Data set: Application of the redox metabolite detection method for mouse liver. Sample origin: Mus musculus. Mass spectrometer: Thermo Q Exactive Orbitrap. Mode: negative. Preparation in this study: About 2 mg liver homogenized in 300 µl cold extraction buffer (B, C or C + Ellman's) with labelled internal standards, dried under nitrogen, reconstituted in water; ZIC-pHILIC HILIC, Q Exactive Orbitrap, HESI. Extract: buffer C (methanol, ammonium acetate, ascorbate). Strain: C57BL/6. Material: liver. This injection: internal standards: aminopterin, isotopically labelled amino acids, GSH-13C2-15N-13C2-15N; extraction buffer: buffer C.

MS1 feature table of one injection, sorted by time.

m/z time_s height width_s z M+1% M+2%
133.066 400 3.3e4 89 - - -
176.020 400 2.5e4 30 - - -
217.016 400 2.2e4 15 - - -
191.108 400 2.1e4 35 - - -
318.966 402 3.9e4 25 - - -
116.035 402 2.5e4 17 - - -
239.129 402 2.3e4 3 - - -
274.976 402 2.0e4 9 - - -
293.114 403 2.4e4 17 - - -
387.018 403 2.3e4 26 - - -
213.001 403 1.5e5 26 - - -
252.994 403 6.1e4 25 - - -
217.108 403 3.5e4 20 - - -
164.065 403 3.2e4 21 - - -
350.110 403 3.0e4 15 - - -
343.054 403 2.4e4 15 - - -
119.050 403 2.3e4 8 - - -
259.130 405 1.8e5 16 1 11 -
151.032 405 3.3e4 15 - - -
372.971 405 2.7e4 22 - - -
221.118 405 2.1e4 8 - - -
303.035 406 2.5e4 17 - - -
146.082 406 3.2e4 23 - - -
93.019 406 2.8e4 18 - - -
125.061 406 2.6e4 51 - - -
163.040 406 2.3e4 24 - - -
84.991 406 2.2e4 29 - - -
244.985 406 2.2e4 15 - - -
281.112 406 2.1e4 5 - - -
243.062 408 1.4e5 18 - - -
187.098 408 6.9e4 35 - - -
202.120 408 3.2e4 18 - - -
325.042 409 1.1e5 14 1 15 -
152.023 409 7.3e4 20 - - -
365.036 409 5.4e4 21 - - -
108.020 409 4.5e4 21 - - -
155.071 409 3.6e4 185 - - -
125.097 409 2.4e4 72 - - -
183.968 409 2.0e4 29 - - -
364.982 410 2.9e4 12 - - -
149.046 411 8.1e4 18 - - -
102.056 412 9.1e4 27 - - -
162.093 412 2.3e4 56 - - -
152.996 414 7.8e4 18 - - -
193.072 414 2.3e4 15 - - -
96.977 415 9.9e4 8 - - -
302.088 415 4.4e4 11 - - -
212.075 415 2.6e4 39 - - -
298.938 415 2.2e4 3 - - -
104.035 415 2.1e4 18 - - -
173.057 417 1.8e5 17 - - -
207.103 417 2.2e4 14 - - -
156.943 418 8.3e4 80 - - -
114.936 418 3.5e4 56 - - -
232.925 418 3.0e4 9 - - -
116.035 418 2.3e4 18 - - -
182.536 420 6.5e4 17 - - -
221.182 420 3.1e4 12 - - -
207.012 420 2.3e4 14 - - -
294.135 420 2.3e4 6 - - -
400.869 420 2.1e4 12 - - -
122.968 421 8.7e4 89 - - -
258.921 421 5.8e4 30 - - -
175.073 421 4.1e4 15 - - -
125.900 421 3.0e4 15 - - -
132.067 421 2.8e4 14 - - -
201.077 421 2.3e4 20 - - -
280.903 421 2.3e4 6 - - -
228.932 423 1.3e5 55 - - -
96.977 423 1.1e5 29 - - -
162.961 423 8.0e4 45 - - -
122.086 423 6.3e4 18 - - -
128.072 423 4.5e4 14 - - -
388.062 423 3.6e4 13 - - -
105.056 423 3.1e4 74 - - -
298.156 423 2.8e4 3 - - -
262.907 423 2.3e4 29 - - -
222.915 424 5.5e4 40 - - -
140.978 424 8.7e4 87 - - -
206.950 424 7.7e4 65 - - -
159.066 424 6.1e4 24 - - -
204.913 424 4.9e4 71 - - -
199.098 424 4.0e4 167 - - -
92.022 424 4.0e4 162 - - -
244.906 424 3.6e4 26 - - -
184.968 424 3.5e4 59 - - -
294.904 424 3.3e4 38 - - -
334.896 424 3.2e4 24 - - -
320.896 424 3.1e4 30 - - -
221.118 424 2.6e4 12 - - -
123.056 424 2.3e4 48 - - -
238.128 424 2.1e4 26 - - -
293.997 424 2.0e4 15 - - -
188.939 426 1.2e5 69 - - -
302.161 426 1.0e5 15 - - -
298.914 426 4.0e4 30 - - -
276.932 426 3.0e4 18 - - -
194.940 426 2.6e4 32 - - -
191.108 426 2.3e4 15 - - -
177.041 427 1.7e5 21 - - -
132.868 427 3.3e4 35 - - -
218.031 427 3.0e4 17 - - -
196.011 427 3.0e4 48 - - -
807.138 427 2.6e4 15 - - -
159.030 429 4.6e4 20 - - -
141.056 429 2.6e4 48 - - -
457.175 429 2.5e4 18 - - -
96.970 429 2.4e4 12 - - -
517.211 429 2.3e4 12 - - -
310.878 429 2.3e4 18 - - -
392.574 430 5.6e4 15 - - -
134.048 430 3.9e4 9 - - -
255.089 430 3.1e4 14 - - -
312.914 430 2.4e4 8 - - -
528.054 430 2.2e4 12 - - -
180.958 430 2.0e4 15 - - -
828.117 432 4.2e4 15 - - -
84.991 432 2.9e4 18 - - -
274.130 432 2.6e4 17 - - -
236.174 432 2.3e4 3 - - -
103.004 432 2.2e4 23 - - -
255.019 432 2.1e4 30 - - -
282.084 433 1.4e5 20 1 15 -
154.947 433 6.0e4 51 - - -
220.936 433 4.0e4 14 - - -
144.976 433 2.4e4 45 - - -
806.136 435 8.3e4 17 - - -
219.099 435 3.6e4 38 - - -
165.997 435 2.6e4 33 - - -
170.997 435 2.3e4 30 - - -
123.045 435 2.1e4 8 - - -
87.131 435 2.1e4 18 - - -
455.098 436 2.3e4 15 - - -
411.065 436 4.0e4 6 - - -
151.076 436 3.2e4 44 - - -
207.139 436 2.4e4 50 - - -
162.093 436 2.4e4 8 - - -
116.934 436 2.0e4 20 - - -
254.698 438 1.0e5 15 3 24 -
254.034 438 7.4e4 30 - - -
302.055 438 5.2e4 22 - - -
162.041 438 4.3e4 30 - - -
822.139 438 3.6e4 17 - - -
279.036 438 2.4e4 15 - - -
123.009 438 2.4e4 24 - - -
437.087 438 2.3e4 17 - - -
238.095 438 2.2e4 15 - - -
213.150 438 2.1e4 11 - - -
145.087 438 2.1e4 72 - - -
170.046 439 4.5e4 24 - - -
179.056 441 8.6e4 26 - - -
410.564 441 8.5e4 17 - - -
255.110 441 5.8e4 25 - - -
164.058 441 5.7e4 23 - - -
116.929 441 4.4e4 44 - - -
120.070 441 3.6e4 18 - - -
106.023 441 3.3e4 15 - - -
93.019 441 2.5e4 47 - - -
179.002 441 2.5e4 6 - - -
429.152 441 2.4e4 5 - - -
116.035 441 2.2e4 6 - - -
208.993 441 2.2e4 14 - - -
195.051 441 2.1e4 27 - - -
300.040 442 7.1e4 46 - - -
131.071 442 3.2e4 63 - - -
149.995 442 2.3e4 21 - - -
137.987 442 2.0e4 18 - - -
280.207 442 2.0e4 15 - - -
149.046 444 6.8e4 20 - - -
134.047 444 4.3e4 14 - - -
240.110 444 2.6e4 15 - - -
74.994 444 2.3e4 45 - - -
265.074 444 2.2e4 11 - - -
139.077 444 2.0e4 29 - - -
88.004 445 1.6e5 48 - - -
153.029 445 2.7e4 9 - - -
126.092 445 2.3e4 8 - - -
586.097 447 3.2e4 12 - - -
88.040 447 1.8e5 18 - - -
202.049 447 1.0e5 18 - - -
267.109 447 8.1e4 11 - - -
131.046 447 6.4e4 17 - - -
148.033 447 3.7e4 39 - - -
144.006 447 3.2e4 33 - - -
308.013 447 3.0e4 14 - - -
138.023 447 2.2e4 18 - - -
93.035 448 1.6e5 113 - - -
261.061 448 7.9e4 32 1 16 -
331.000 448 5.2e4 32 - - -
111.045 448 3.7e4 92 - - -
212.075 448 2.7e4 17 - - -
127.999 448 2.3e4 30 - - -
171.030 448 2.2e4 11 - - -
191.039 450 5.9e4 30 - - -
242.041 450 5.0e4 18 - - -
107.934 450 3.1e4 96 - - -
496.094 450 2.9e4 12 - - -
213.143 450 2.7e4 81 - - -
149.061 450 2.5e4 20 - - -
292.544 450 2.3e4 5 - - -
179.002 450 2.2e4 8 - - -
345.043 450 2.2e4 17 - - -
294.009 450 2.1e4 9 - - -
218.031 450 2.0e4 32 - - -
190.094 451 1.1e5 20 - - -
305.051 451 1.0e5 19 - - -
187.109 451 4.0e4 15 - - -
168.078 451 3.0e4 18 - - -
278.088 451 2.8e4 12 - - -
172.025 451 2.7e4 23 - - -
93.018 451 2.3e4 71 - - -
183.139 451 2.0e4 29 - - -
364.052 453 2.8e4 15 - - -
403.061 453 9.1e4 15 1 10 -
393.092 453 3.9e4 14 - - -
86.025 453 3.2e4 33 - - -
351.074 453 3.2e4 17 - - -
151.997 454 1.3e5 23 - - -
382.063 454 4.4e4 18 - - -
252.935 454 4.0e4 12 - - -
213.971 454 2.4e4 21 - - -
259.046 454 2.4e4 17 - - -
420.145 454 2.2e4 18 - - -
132.030 454 2.0e4 17 - - -
169.850 456 4.2e4 12 - - -
416.143 456 3.9e4 24 - - -
167.852 456 3.1e4 11 - - -
153.092 456 3.0e4 23 - - -
268.050 456 3.0e4 16 - - -
297.953 456 3.0e4 21 - - -
149.010 456 2.2e4 6 - - -
80.917 458 7.3e4 11 - - -
78.919 458 6.2e4 26 - - -
213.017 458 3.8e4 8 - - -
254.933 458 3.6e4 9 - - -
305.000 458 3.3e4 18 - - -
221.182 458 3.0e4 11 - - -
377.035 458 2.9e4 7 - - -
227.129 458 2.5e4 3 - - -
326.983 458 2.4e4 18 - - -
257.961 458 2.2e4 19 - - -
191.989 459 4.2e4 21 - - -
221.118 459 2.4e4 5 - - -
372.971 459 2.3e4 6 - - -
96.977 461 9.8e4 6 - - -
376.050 461 6.0e4 11 - - -
299.063 461 3.1e4 8 - - -
287.052 461 2.9e4 18 - - -
199.000 461 2.6e4 15 - - -
144.030 461 2.2e4 8 - - -
178.815 462 5.9e4 26 - - -
141.067 462 4.8e4 18 - - -
125.900 462 4.3e4 12 - - -
176.817 462 4.1e4 20 - - -
175.072 462 3.2e4 21 - - -
128.983 462 3.0e4 5 - - -
163.040 462 2.9e4 42 - - -
125.061 462 2.5e4 29 - - -
234.000 462 2.5e4 3 - - -
249.171 462 2.5e4 11 - - -
342.007 462 2.3e4 8 - - -
380.046 464 5.8e4 11 - - -
74.991 464 5.5e4 179 - - -
359.024 464 3.7e4 11 - - -
94.993 464 2.8e4 74 - - -
144.067 464 2.5e4 17 - - -
123.056 464 2.4e4 21 - - -
180.813 464 2.4e4 23 - - -
363.020 464 2.1e4 9 - - -
420.145 464 2.1e4 8 - - -
207.139 464 2.0e4 6 - - -
362.987 465 4.2e4 17 - - -
159.078 465 4.0e4 17 - - -
182.010 465 3.0e4 39 - - -
75.045 465 2.8e4 116 - - -
84.991 465 2.4e4 20 - - -
125.024 465 2.4e4 6 - - -
164.981 465 2.4e4 9 - - -
109.041 465 2.3e4 48 - - -
189.003 467 1.6e5 21 - - -
247.994 467 5.5e4 12 - - -
164.562 467 2.9e4 15 - - -
244.986 467 2.5e4 8 - - -
249.991 467 2.4e4 9 - - -
100.040 467 2.4e4 41 - - -
163.077 467 2.3e4 8 - - -
354.039 467 2.2e4 14 - - -
348.087 468 4.2e4 12 - - -
357.032 468 8.0e4 15 - - -
111.020 468 3.5e4 33 - - -
208.935 468 3.0e4 12 - - -
124.015 468 2.2e4 11 - - -
353.036 470 1.5e5 16 - - -
330.131 470 1.0e5 14 1 18 -
369.099 470 6.3e4 12 - - -
167.029 470 5.2e4 10 - - -
167.015 470 3.6e4 12 - - -
154.999 470 3.1e4 24 - - -
246.962 470 2.8e4 15 - - -
116.035 470 2.5e4 45 - - -
266.002 470 2.1e4 10 - - -
112.999 470 2.1e4 18 - - -
224.980 471 9.1e4 15 - - -
168.018 471 9.9e4 17 - - -
336.054 471 6.9e4 15 - - -
356.056 471 5.4e4 21 1 35 -
288.145 471 5.2e4 14 - - -
222.980 471 3.9e4 4 - - -
185.007 471 3.9e4 17 - - -
128.983 471 2.8e4 27 - - -
213.150 471 2.2e4 8 - - -
160.962 471 2.2e4 10 - - -
112.040 471 2.2e4 41 - - -
105.008 471 2.1e4 6 - - -
377.059 472 2.4e4 19 - - -
359.048 473 1.5e5 22 1 13 -
349.039 473 1.5e5 18 - - -
266.998 473 5.0e4 20 - - -
226.977 473 4.0e4 14 - - -
373.063 473 3.8e4 22 - - -
241.094 473 2.6e4 17 - - -
139.077 473 2.4e4 12 - - -
209.989 473 2.3e4 6 - - -
112.012 473 2.1e4 8 - - -
149.009 473 2.1e4 9 - - -
315.033 473 2.0e4 23 - - -
201.052 474 2.9e4 15 - - -
125.097 474 2.5e4 15 - - -
205.083 474 2.2e4 23 - - -
199.805 476 1.5e5 21 - - -
336.062 476 1.2e5 7 - - -
220.983 476 1.2e5 17 - - -
363.038 476 1.0e5 3 - - -
306.052 476 1.0e5 9 - - -
136.863 476 7.6e4 27 - - -
134.895 476 7.1e4 23 - - -
163.032 476 5.4e4 12 - - -
381.048 476 4.6e4 4 - - -
393.535 476 3.6e4 13 - - -
414.541 476 3.2e4 14 - - -
380.064 476 3.2e4 6 - - -
351.074 476 3.1e4 13 - - -
141.017 476 2.7e4 23 - - -
291.160 476 2.3e4 9 - - -
249.035 476 2.0e4 4 - - -
303.058 477 5.9e4 13 - - -
222.098 477 1.4e5 14 - - -
315.023 477 8.3e4 12 - - -
338.078 477 7.3e4 10 - - -
329.073 477 5.4e4 9 - - -
165.047 477 5.4e4 13 - - -
325.041 477 3.6e4 11 - - -
211.001 477 3.2e4 17 - - -
285.021 477 2.5e4 4 - - -
324.130 477 2.4e4 12 - - -
162.093 477 2.1e4 20 - - -
351.055 478 1.1e5 17 - - -
248.700 478 6.2e4 15 - - -
255.032 479 2.0e5 12 - - -
308.067 479 1.3e5 12 - - -
305.081 479 9.1e4 12 - - -
146.082 479 7.2e4 15 - - -
381.543 479 6.0e4 10 2 24 -
365.054 479 5.5e4 12 2 47 -
255.366 479 4.2e4 15 3 43 -
162.959 479 2.7e4 20 - - -
382.551 479 2.3e4 18 - - -
123.045 479 2.2e4 14 - - -
344.036 480 8.3e4 12 2 34 -
357.068 480 1.2e5 15 1 17 -
234.697 480 8.2e4 12 - - -
196.075 480 7.8e4 17 - - -
94.925 480 5.1e4 21 - - -
173.082 480 5.1e4 36 - - -
222.980 480 3.5e4 8 - - -
125.900 480 3.4e4 6 - - -
343.052 480 2.7e4 19 - - -
198.072 480 2.2e4 12 - - -
244.023 480 2.2e4 6 - - -
227.015 480 2.1e4 9 - - -
119.050 480 2.1e4 6 - - -
278.057 481 8.2e4 12 - - -
269.014 481 6.0e4 17 - - -
228.000 482 1.7e5 33 - - -
245.114 482 1.7e5 12 1 12 -
98.967 482 1.4e5 20 - - -
96.977 482 1.1e5 6 - - -
222.999 482 1.1e5 11 - - -
309.047 482 1.0e5 21 - - -
92.928 482 9.3e4 17 - - -
353.071 482 8.1e4 10 - - -
160.842 482 7.2e4 21 - - -
830.104 482 4.8e4 17 - - -
224.996 482 4.0e4 8 - - -
419.091 482 3.6e4 9 - - -
135.035 482 3.6e4 9 - - -
353.090 482 3.5e4 18 - - -
93.019 482 3.4e4 21 - - -
188.545 482 3.1e4 12 - - -
127.051 482 2.4e4 10 - - -
